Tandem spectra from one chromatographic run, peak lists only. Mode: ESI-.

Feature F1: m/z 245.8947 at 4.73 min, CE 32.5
61.9869 100
128.8567 2
153.9084 3
199.9010 31
245.8951 17

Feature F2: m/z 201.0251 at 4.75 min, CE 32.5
59.0124 100
99.9246 5
118.9409 2
157.0344 6
159.0141 4
201.0247 17

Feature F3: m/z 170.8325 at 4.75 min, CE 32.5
61.9869 4
89.0230 19
127.0747 7
153.0918 5
170.8322 100

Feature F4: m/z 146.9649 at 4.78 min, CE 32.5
61.9868 100

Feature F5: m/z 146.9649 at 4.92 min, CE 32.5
61.9869 100

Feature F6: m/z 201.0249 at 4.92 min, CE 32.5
56.0756 2
59.0123 100
99.9242 19
116.0697 3
125.0959 3
157.0345 10
158.8922 15
159.0141 4
201.0248 13

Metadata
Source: Homo sapiens
Instrument: Thermo Q Exactive Orbitrap
Material: cultured CD34+-derived reticulocytes
Extract: MeOH:MeCN:H2O (5:3:2)
Method: lipidomics, negative mode
Title: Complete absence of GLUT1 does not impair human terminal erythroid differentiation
